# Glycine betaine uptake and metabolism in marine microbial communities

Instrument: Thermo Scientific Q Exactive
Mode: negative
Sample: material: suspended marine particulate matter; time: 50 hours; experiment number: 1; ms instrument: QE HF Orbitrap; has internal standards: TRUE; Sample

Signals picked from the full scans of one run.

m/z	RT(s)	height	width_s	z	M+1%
112.998	568	2.5e5	83	-	-
66.009	568	8.0e4	10	-	-
299.986	568	4.8e4	12	-	-
460.993	568	4.1e4	7	-	-
106.922	569	5.7e4	13	-	-
113.923	569	3.7e4	9	-	-
142.972	570	3.5e5	15	-	-
140.975	570	3.1e5	16	-	-
74.939	570	2.4e5	18	-	-
89.968	570	1.6e5	13	-	-
125.945	570	9.2e4	8	-	-
318.061	570	6.6e4	10	-	-
215.074	570	5.4e4	8	-	-
179.034	570	4.8e4	10	-	-
157.011	570	4.7e4	7	-	-
354.986	570	3.9e4	6	-	-
110.925	571	3.5e5	42	-	-
195.976	571	3.3e5	16	-	-
193.979	571	2.3e5	17	-	-
87.971	571	2.3e5	16	-	-
197.973	571	1.8e5	14	-	-
303.980	571	1.0e5	7	-	-
246.982	571	7.4e4	13	-	-
123.948	571	9.6e4	17	-	-
301.983	571	9.5e4	13	-	-
69.008	571	7.6e4	10	-	-
100.970	571	5.0e4	18	-	-
127.942	571	3.0e4	6	-	-
98.973	572	1.4e5	38	-	-
187.097	573	2.7e5	14	-	-
144.969	573	1.2e5	18	-	-
112.984	574	2.8e5	50	-	-
248.053	574	1.2e5	29	-	-
146.071	574	6.4e4	15	-	-
103.014	574	5.3e4	11	-	-
89.013	574	4.3e4	6	-	-
169.097	574	3.3e4	8	-	-
138.859	575	6.0e4	11	-	-
250.049	575	5.8e4	17	-	-
112.922	576	3.4e5	35	-	-
97.972	576	1.7e5	30	-	-
161.046	576	9.0e4	7	-	-
60.983	577	6.9e5	11	-	-
144.869	578	5.2e5	58	-	-
146.866	578	4.6e5	58	-	-
202.073	578	7.3e4	11	-	-
282.085	578	7.1e4	17	-	-
184.007	579	4.1e5	86	-	-
216.099	579	2.0e5	8	-	-
191.019	579	1.9e5	9	-	-
65.997	579	1.1e5	17	-	-
152.883	579	9.4e4	6	-	-
100.003	579	8.7e4	5	-	-
114.055	579	7.1e4	8	-	-
150.886	580	1.3e5	5	-	-
108.936	580	1.2e5	9	-	-
99.008	580	8.8e4	20	-	-
150.055	580	6.6e4	11	-	-
134.883	581	4.7e5	9	-	-
135.894	581	2.6e5	10	-	-
92.959	581	2.2e5	11	-	-
208.934	581	2.0e5	7	-	-
215.032	581	2.0e5	10	-	-
247.941	581	1.9e5	4	-	-
260.936	581	1.8e5	3	-	-
224.972	581	1.6e5	7	-	-
137.891	581	1.4e5	8	-	-
172.062	581	7.6e4	15	-	-
159.905	582	1.9e5	6	-	-
211.976	582	1.5e5	7	-	-
180.066	582	1.1e5	9	-	-
169.833	583	6.7e5	6	-	-
60.957	583	2.4e5	10	-	-
132.899	583	1.3e5	14	-	-
74.961	583	1.3e5	7	-	-
170.832	583	1.2e5	7	-	-
100.039	583	8.6e4	8	-	-
167.836	584	7.7e5	5	-	-
171.831	584	4.4e5	5	-	-
61.002	584	2.7e5	9	-	-
61.998	584	1.8e5	13	-	-
89.023	584	1.0e5	13	-	-
72.008	585	1.7e5	11	-	-
129.091	585	1.5e5	9	-	-
171.067	586	3.5e5	11	-	-
121.051	586	3.4e5	11	-	-
157.051	586	3.2e5	7	-	-
60.978	586	1.7e5	10	-	-
189.077	586	1.7e5	11	-	-
144.056	586	1.6e5	9	-	-
213.089	586	1.4e5	9	-	-
173.082	586	1.2e5	5	-	-
160.051	586	1.0e5	6	-	-
346.872	587	2.2e5	20	-	-
143.107	587	2.0e5	16	-	-
256.237	587	1.4e5	6	-	-
348.870	587	1.1e5	6	-	-
283.264	588	5.1e5	94	1	27
131.035	588	4.2e5	6	-	-
61.017	588	2.7e5	7	-	-
61.026	588	2.4e5	16	-	-
175.062	588	2.0e5	11	-	-
138.019	588	1.7e5	70	-	-
88.003	588	1.5e5	38	-	-
198.078	588	1.4e5	14	-	-
137.035	588	1.2e5	15	-	-
129.055	588	1.0e5	18	-	-
148.051	588	3.7e5	8	-	-
118.040	588	3.7e5	11	-	-
159.067	588	3.3e5	10	-	-
61.027	588	3.0e5	17	-	-
133.051	588	2.5e5	8	-	-
147.067	588	2.2e5	13	-	-
95.024	588	2.1e5	17	-	-
162.067	588	1.8e5	14	-	-
97.040	588	1.4e5	7	-	-
75.993	588	1.4e5	6	-	-
149.046	588	1.3e5	15	-	-
87.019	588	9.9e4	13	-	-
227.956	589	2.2e5	28	-	-
171.138	589	1.7e5	70	-	-
61.009	589	1.5e5	18	-	-
124.051	590	1.4e5	9	-	-
166.054	591	5.6e5	80	-	-
257.939	592	2.8e5	6	-	-
169.008	592	1.2e5	27	-	-
141.000	592	1.2e5	11	-	-
100.039	592	7.6e4	7	-	-
60.870	593	6.9e5	24	-	-
187.061	593	1.7e5	15	-	-
194.905	593	1.4e5	15	-	-
188.995	593	1.4e5	15	-	-
122.966	593	1.2e5	6	-	-
228.932	593	8.2e4	7	-	-
188.954	594	9.6e4	8	-	-
253.093	595	4.6e5	13	-	-
117.018	595	1.4e5	17	-	-
123.901	596	3.2e5	23	-	-
60.957	597	3.6e5	19	-	-
60.979	597	2.3e5	24	-	-
74.023	597	1.7e5	23	-	-
110.035	597	1.7e5	27	-	-
157.011	597	1.4e5	20	-	-
125.899	598	1.5e5	58	-	-
65.013	599	2.8e5	28	-	-
101.023	599	1.8e5	79	-	-
129.091	599	1.7e5	12	-	-
61.998	600	2.2e5	6	-	-
129.018	601	5.8e5	13	-	-
60.947	601	4.4e5	57	-	-
280.906	601	1.3e5	14	-	-
199.170	601	1.2e5	11	-	-
61.036	601	3.1e5	36	-	-
60.967	602	6.8e5	8	-	-
71.013	602	5.6e5	16	-	-
61.005	602	2.3e5	12	-	-
215.074	602	2.0e5	65	-	-
348.870	602	1.4e5	18	-	-
117.018	602	1.2e5	14	-	-
85.028	603	2.2e5	37	-	-
61.017	604	6.4e5	9	-	-
140.965	606	2.6e5	50	-	-
162.959	606	1.6e5	48	-	-
246.930	607	2.3e5	42	-	-
149.045	607	2.0e5	8	-	-
131.035	608	5.0e5	5	-	-
133.051	608	3.2e5	19	-	-
147.067	608	2.2e5	19	-	-
76.990	608	1.3e5	5	-	-
78.918	608	1.2e5	23	-	-
91.029	609	7.3e5	5	-	-
82.040	609	7.1e5	5	-	-
65.013	609	7.0e5	6	-	-
60.870	609	7.0e5	8	-	-
92.024	609	7.0e5	4	-	-
136.051	609	6.0e5	4	-	-
68.013	609	5.8e5	6	-	-
82.029	609	5.4e5	5	-	-
163.062	609	5.2e5	5	-	-
148.051	609	4.5e5	5	-	-
120.056	609	4.4e5	5	-	-
122.035	609	4.2e5	4	-	-
107.024	609	4.2e5	4	-	-
157.051	609	4.2e5	4	-	-
186.078	609	4.1e5	4	-	-
123.055	609	3.9e5	4	-	-
110.035	609	3.8e5	6	-	-
134.035	609	3.6e5	6	-	-
150.066	609	3.6e5	5	-	-
111.055	609	3.6e5	10	-	-
162.067	609	3.3e5	5	-	-
81.045	609	3.1e5	10	-	-
125.035	609	2.0e5	5	-	-
87.019	609	1.4e5	31	-	-
203.092	610	1.6e5	12	-	-
222.915	611	1.6e5	40	-	-
61.027	612	3.4e5	43	-	-
92.049	612	1.8e5	128	-	-
75.993	612	1.8e5	5	-	-
102.055	613	1.7e5	41	-	-
